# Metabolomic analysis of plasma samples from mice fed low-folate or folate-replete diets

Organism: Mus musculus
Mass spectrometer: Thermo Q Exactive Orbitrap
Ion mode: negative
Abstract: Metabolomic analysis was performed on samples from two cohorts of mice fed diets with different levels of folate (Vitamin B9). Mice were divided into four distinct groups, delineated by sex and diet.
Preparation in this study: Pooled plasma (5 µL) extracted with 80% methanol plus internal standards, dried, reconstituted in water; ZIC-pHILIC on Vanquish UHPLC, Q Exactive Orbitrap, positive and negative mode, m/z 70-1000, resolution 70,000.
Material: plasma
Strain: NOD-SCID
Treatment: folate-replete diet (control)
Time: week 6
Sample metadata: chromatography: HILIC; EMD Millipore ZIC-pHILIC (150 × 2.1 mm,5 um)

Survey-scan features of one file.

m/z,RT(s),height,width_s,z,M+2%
255.822,550,1.3e5,7,-,-
257.820,550,1.2e5,8,-,-
221.012,550,1.1e5,13,-,-
299.099,550,8.8e4,13,-,-
324.118,550,8.7e4,9,-,-
215.013,550,8.3e4,6,-,-
305.918,550,8.2e4,9,-,-
141.005,550,7.9e4,6,-,-
204.056,550,7.8e4,15,-,-
490.978,550,7.4e4,14,-,-
215.067,550,6.7e4,9,-,-
217.808,550,5.2e4,8,-,-
118.041,550,5.1e4,7,-,-
205.053,551,1.9e5,14,-,-
118.981,551,1.9e5,18,-,-
278.982,551,1.4e5,15,-,-
169.099,551,1.1e5,25,-,-
390.145,551,1.1e5,14,-,-
185.056,551,9.1e4,17,-,-
215.055,551,9.0e4,37,-,-
341.896,551,7.8e4,12,-,-
201.039,551,7.5e4,14,-,-
794.230,551,6.0e4,16,-,-
102.020,551,4.0e4,10,-,-
73.030,552,2.8e5,24,-,-
97.030,552,2.1e5,20,-,-
401.076,552,1.5e5,8,-,-
307.084,552,9.4e4,17,-,-
96.017,552,7.1e4,10,-,-
215.812,552,5.6e4,24,-,-
444.087,554,2.5e5,29,-,-
99.009,554,2.3e5,32,-,-
314.100,554,1.6e5,12,-,-
247.130,554,1.2e5,8,-,-
199.000,554,7.3e4,31,-,-
227.794,554,6.2e4,75,-,-
249.047,554,6.1e4,5,-,-
239.065,555,3.5e5,9,-,-
217.039,555,3.0e5,28,-,-
221.801,555,2.9e5,83,-,-
225.796,555,2.4e5,80,-,-
205.018,555,1.4e5,7,-,-
534.160,555,1.1e5,9,-,-
347.076,555,1.1e5,31,-,-
91.778,555,9.0e4,36,-,-
633.135,555,8.8e4,20,-,-
553.162,555,7.6e4,7,-,-
393.102,555,7.1e4,28,-,-
213.050,555,6.0e4,13,-,-
278.929,555,5.5e4,6,-,-
126.056,555,4.4e4,40,-,-
187.098,555,4.1e4,42,-,-
535.157,556,3.9e5,8,1,-
203.021,556,3.4e5,9,-,-
139.007,556,2.8e5,15,-,-
261.055,556,2.7e5,7,-,-
300.121,556,1.7e5,10,-,-
187.109,556,1.4e5,10,-,-
322.114,556,1.4e5,9,-,-
114.936,556,1.3e5,36,-,-
183.018,556,9.4e4,13,-,-
357.078,556,9.3e4,6,-,-
503.146,556,7.8e4,10,-,-
378.073,556,7.8e4,10,-,-
848.604,556,7.1e4,118,-,-
280.926,556,7.0e4,7,-,-
132.039,556,6.6e4,18,-,-
109.041,557,4.0e5,13,-,-
481.165,557,3.6e5,7,-,-
223.799,557,3.5e5,83,-,-
379.070,557,2.8e5,15,-,-
333.112,557,2.7e5,7,-,-
125.036,557,2.3e5,12,-,-
108.013,557,2.3e5,10,-,-
288.076,557,2.2e5,9,-,-
227.065,557,1.3e5,10,-,-
276.064,557,1.2e5,7,-,-
649.217,557,8.6e4,5,-,-
205.160,557,7.2e4,35,-,-
265.020,557,6.9e4,21,-,-
315.101,557,5.7e4,7,-,-
232.083,557,5.2e4,7,-,-
417.189,557,4.4e4,10,-,-
367.082,558,3.4e5,12,-,-
360.012,558,3.2e5,12,-,-
356.150,558,2.9e5,10,-,-
495.165,558,2.5e5,7,-,-
79.957,558,1.9e5,6,-,-
187.073,558,1.9e5,9,-,-
329.088,558,1.7e5,9,-,-
459.170,558,1.6e5,8,-,-
385.093,558,1.3e5,9,-,-
238.987,558,1.3e5,14,-,-
281.028,558,1.2e5,10,-,-
549.057,558,1.1e5,13,-,-
703.211,558,1.0e5,6,-,-
494.168,558,7.5e4,6,-,-
548.060,558,7.1e4,8,-,-
397.080,558,6.1e4,10,-,-
242.052,558,5.7e4,39,-,-
378.088,558,5.4e4,17,-,-
143.108,559,4.1e5,218,-,-
181.029,559,3.4e5,13,-,-
321.081,559,3.3e5,15,-,-
319.028,559,3.0e5,9,-,-
124.001,559,2.3e5,7,-,-
188.104,559,1.5e5,10,-,-
403.103,559,1.3e5,10,-,-
101.072,559,7.1e4,13,-,-
628.163,559,6.5e4,7,-,-
184.062,559,5.5e4,46,-,-
432.130,561,3.4e5,8,-,-
458.126,561,3.2e5,7,-,-
460.110,561,3.1e5,8,-,-
124.002,561,3.1e5,7,-,-
202.073,561,2.8e5,10,-,-
846.594,561,2.7e5,105,-,-
514.102,561,1.6e5,7,-,-
308.033,561,1.5e5,7,-,-
438.985,561,1.1e5,12,-,-
95.976,561,8.5e4,6,-,-
436.114,561,7.8e4,9,-,-
291.132,561,7.6e4,7,-,-
297.048,561,7.2e4,137,-,-
181.966,561,6.9e4,9,-,-
454.093,561,6.1e4,6,-,-
396.097,561,6.0e4,10,-,-
364.038,561,6.0e4,17,-,-
457.130,561,5.7e4,5,-,-
217.072,561,4.9e4,8,-,-
476.084,561,4.9e4,5,-,-
82.030,561,4.9e4,19,-,-
286.061,562,4.2e5,10,1,-
335.096,562,3.9e5,27,1,28
309.110,562,3.1e5,12,-,-
487.179,562,2.9e5,9,1,-
439.056,562,2.0e5,8,-,-
166.018,562,1.3e5,10,-,-
438.116,562,1.2e5,7,-,-
870.592,562,1.1e5,45,-,-
607.108,562,9.1e4,12,-,-
491.124,562,7.9e4,13,-,-
586.052,562,6.2e4,6,-,-
460.026,562,5.0e4,8,-,-
155.072,562,4.6e4,21,-,-
418.001,563,3.1e5,16,-,-
123.971,563,2.2e5,6,-,-
564.999,563,1.1e5,16,-,-
319.079,563,1.0e5,8,-,-
434.125,563,8.5e4,8,-,-
116.935,563,8.2e4,130,-,-
270.077,563,7.9e4,7,-,-
529.159,563,6.5e4,13,-,-
433.039,563,4.8e4,7,-,-
128.008,563,4.6e4,10,-,-
92.022,563,4.5e4,17,-,-
142.999,564,4.0e5,14,-,-
173.009,564,2.8e5,20,-,-
492.120,564,2.6e5,10,1,-
145.069,564,2.2e5,12,-,-
124.014,564,2.0e5,17,1,-
145.110,564,8.2e4,9,-,-
201.077,564,6.0e4,24,-,-
183.103,564,4.6e4,79,-,-
122.033,564,3.8e4,54,-,-
845.580,564,3.7e4,12,-,-
111.045,564,3.3e4,22,-,-
87.045,565,2.6e5,42,-,-
214.833,565,2.5e5,82,-,-
363.075,565,2.0e5,12,-,-
140.072,565,1.2e5,67,-,-
668.032,565,1.0e5,6,-,-
417.061,565,9.3e4,13,-,-
249.150,565,7.3e4,38,-,-
871.595,565,7.1e4,32,-,-
265.148,565,6.5e4,21,-,-
307.068,565,6.3e4,10,-,-
411.984,565,6.1e4,8,-,-
815.029,565,4.9e4,10,-,-
288.975,565,4.8e4,7,-,-
558.990,565,4.7e4,13,-,-
455.029,565,4.7e4,7,-,-
843.565,565,4.3e4,49,-,-
381.085,565,3.9e4,8,-,-
102.020,565,3.8e4,8,-,-
181.087,565,3.6e4,48,-,-
292.047,565,3.3e4,12,-,-
286.978,566,2.8e5,17,-,-
128.997,566,2.6e5,254,-,-
316.035,566,2.3e5,12,-,-
127.898,566,2.2e5,65,-,-
216.831,566,1.1e5,84,-,-
208.986,566,9.3e4,20,-,-
396.019,566,9.0e4,12,-,-
374.038,566,7.3e4,9,-,-
259.057,566,6.8e4,10,-,-
112.987,566,5.8e4,28,-,-
362.078,566,5.5e4,9,-,-
221.182,566,5.5e4,14,-,-
81.953,566,5.2e4,12,-,-
626.065,566,5.1e4,9,-,-
210.983,566,4.4e4,10,-,-
113.036,567,3.4e5,13,-,-
486.022,567,2.5e5,15,1,-
624.070,567,1.9e5,10,-,-
749.086,567,1.8e5,8,-,-
771.069,567,1.5e5,10,-,-
396.007,567,1.4e5,14,1,-
896.083,567,9.9e4,8,-,-
485.026,567,7.2e4,16,-,-
298.024,567,5.8e4,10,-,-
918.063,567,5.3e4,9,-,-
654.175,567,5.0e4,6,-,-
633.179,567,4.6e4,56,-,-
710.144,567,4.1e4,7,-,-
648.047,567,4.0e4,6,-,-
521.034,569,3.6e5,12,1,22
124.044,569,2.6e5,12,-,-
257.078,569,1.7e5,9,-,-
218.067,569,1.6e5,10,-,-
646.051,569,1.6e5,10,-,-
874.100,569,1.1e5,7,-,-
545.011,569,4.6e4,10,-,-
537.007,569,4.1e4,8,-,-
208.098,569,3.8e4,28,-,-
377.086,570,2.3e5,19,-,-
300.040,570,2.0e5,9,-,-
543.017,570,1.7e5,15,-,-
124.015,570,1.5e5,10,-,-
793.049,570,1.3e5,10,-,-
164.000,570,1.1e5,21,-,-
585.126,570,7.1e4,9,-,-
305.075,570,7.0e4,15,-,-
123.992,570,6.5e4,16,-,-
134.047,570,4.9e4,26,-,-
144.046,570,4.0e4,60,-,-
613.124,570,4.0e4,9,-,-
125.005,571,2.8e5,15,-,-
123.972,571,1.5e5,13,-,-
379.083,571,8.1e4,15,-,-
408.045,571,7.8e4,15,-,-
124.022,571,6.7e4,16,-,-
74.991,571,6.1e4,144,-,-
461.158,571,6.1e4,8,-,-
125.013,571,5.7e4,20,-,-
111.020,571,5.0e4,73,-,-
113.061,571,4.6e4,66,-,-
243.088,571,3.6e4,66,-,-
115.004,572,1.5e5,17,-,-
173.046,572,1.4e5,46,-,-
391.104,572,6.0e4,7,-,-
409.100,572,5.8e4,27,-,-
95.025,572,5.5e4,27,-,-
180.067,572,4.1e4,16,-,-
124.004,573,3.3e5,5,-,-
212.835,573,2.6e5,85,-,-
170.834,573,1.1e5,15,-,-
267.072,573,1.0e5,13,-,-
311.110,573,9.9e4,17,-,-
243.018,573,8.3e4,11,-,-
266.088,573,7.8e4,12,-,-
479.924,573,7.6e4,17,-,-
245.013,573,7.2e4,15,-,-
187.062,573,6.9e4,71,-,-
254.016,573,5.3e4,13,-,-
277.145,573,4.1e4,74,-,-
155.083,573,4.1e4,16,-,-
357.940,573,3.8e4,27,-,-
213.186,573,3.6e4,14,-,-
310.997,574,7.2e4,7,-,-
419.957,574,6.1e4,15,-,-
127.077,574,5.6e4,72,-,-
182.965,574,5.3e4,29,-,-
419.997,574,3.6e4,16,-,-
417.189,574,3.4e4,20,-,-
206.011,576,1.1e5,18,-,-
298.973,576,7.8e4,13,-,-
401.947,576,7.2e4,14,-,-
482.092,576,7.1e4,12,-,-
189.077,576,6.8e4,28,-,-
299.970,576,6.3e4,26,-,-
293.082,576,5.5e4,12,-,-
872.605,576,5.4e4,35,-,-
353.008,576,4.0e4,8,-,-
232.083,576,3.6e4,9,-,-
218.807,576,3.3e4,6,-,-
145.051,577,2.7e5,12,-,-
278.043,577,1.4e5,15,-,-
239.141,577,1.2e5,196,-,-
202.120,577,9.3e4,19,-,-
218.011,577,8.6e4,20,-,-
508.005,577,6.7e4,8,-,-
172.831,577,5.9e4,8,-,-
293.100,577,4.8e4,9,-,-
220.808,577,4.4e4,12,-,-
227.093,577,4.4e4,38,-,-
154.088,577,3.9e4,27,-,-
299.098,577,3.6e4,9,-,-
238.109,578,1.1e5,190,-,-
170.046,578,7.5e4,16,-,-
168.837,578,6.2e4,15,-,-
314.041,578,6.0e4,9,-,-
216.810,578,5.3e4,9,-,-
207.037,578,4.9e4,11,-,-
326.129,578,4.4e4,7,-,-
222.044,579,1.4e5,13,-,-
193.036,579,8.5e4,22,-,-
116.929,579,6.5e4,65,-,-
301.059,579,5.8e4,18,-,-
849.610,579,3.7e4,21,-,-
293.063,579,3.7e4,9,-,-
298.115,579,3.6e4,8,-,-
148.991,579,3.5e4,13,-,-
225.100,580,2.5e5,11,-,-
597.602,580,1.7e5,19,-,-
265.020,580,9.5e4,11,-,-
453.928,580,7.3e4,19,-,-
377.947,580,6.6e4,20,-,-
313.052,580,6.3e4,20,-,-
325.078,580,6.2e4,8,-,-
321.131,580,5.3e4,12,-,-
141.019,580,4.7e4,21,-,-
114.902,580,4.1e4,71,-,-
397.006,580,3.8e4,16,-,-
144.067,582,9.9e4,12,-,-
99.045,582,9.4e4,27,-,-
166.029,582,7.1e4,9,-,-
598.270,582,6.0e4,19,-,-
313.113,582,5.2e4,12,-,-
298.990,582,5.1e4,11,-,-
323.063,582,4.5e4,23,-,-
118.981,582,4.4e4,20,-,-
269.965,582,3.6e4,12,-,-
324.094,583,4.0e5,12,1,-
239.065,583,1.4e5,9,-,-
319.028,583,1.3e5,15,-,-
236.106,583,6.2e4,40,-,-
206.047,583,4.3e4,15,-,-
342.099,583,3.8e4,8,-,-
188.940,583,3.4e4,11,-,-
898.414,584,1.6e5,20,-,-
204.052,584,1.2e5,11,-,-
261.073,584,1.1e5,12,-,-
199.073,584,1.1e5,11,-,-
243.063,584,9.7e4,13,-,-
86.025,584,9.3e4,12,-,-
169.087,584,4.9e4,108,-,-
209.935,584,3.8e4,14,-,-
99.660,584,3.7e4,14,-,-
310.130,584,3.5e4,40,-,-
220.937,584,3.3e4,12,-,-
210.932,585,1.2e5,21,-,-
329.031,585,1.2e5,11,-,-
161.057,585,5.4e4,15,-,-
164.012,585,4.4e4,8,-,-
170.083,585,3.5e4,60,-,-
232.047,585,3.4e4,9,-,-
251.032,586,1.9e5,11,-,-
597.936,586,1.5e5,16,-,-
272.087,586,1.3e5,9,-,-
907.900,586,8.1e4,15,2,-
255.039,586,6.9e4,8,-,-
288.909,586,5.9e4,16,-,-
308.043,586,5.5e4,9,-,-
292.085,586,4.8e4,9,-,-
99.715,586,3.4e4,12,-,-
598.604,586,3.4e4,14,-,-
231.060,587,3.6e5,7,-,-
74.025,587,3.5e5,12,-,-
208.935,587,2.9e5,21,-,-
288.106,587,2.2e5,9,-,-
286.912,587,1.1e5,19,-,-
144.028,587,7.4e4,9,-,-
446.153,587,5.8e4,8,-,-
447.949,587,5.7e4,14,-,-
182.013,587,5.4e4,8,-,-
236.031,587,4.9e4,7,-,-
166.010,587,4.8e4,9,-,-
919.391,587,3.7e4,9,-,-
104.032,587,3.7e4,9,-,-
340.068,589,2.7e5,14,1,-
265.083,589,2.3e5,12,-,-
282.008,589,2.1e5,8,-,-
235.067,589,1.7e5,8,-,-
105.039,589,1.5e5,11,-,-
355.979,589,1.5e5,8,-,-
233.925,589,9.0e4,14,-,-
292.892,589,8.9e4,16,-,-
337.968,589,7.9e4,8,-,-
307.115,589,7.5e4,11,-,-
175.062,589,7.5e4,14,-,-
294.180,589,6.9e4,29,-,-
279.000,589,6.2e4,9,-,-
279.998,589,5.9e4,7,-,-
148.062,589,5.5e4,11,-,-
231.982,589,4.5e4,8,-,-
72.009,589,4.4e4,11,-,-
200.057,589,4.1e4,22,-,-
208.010,589,3.9e4,9,-,-
253.042,589,3.8e4,6,-,-
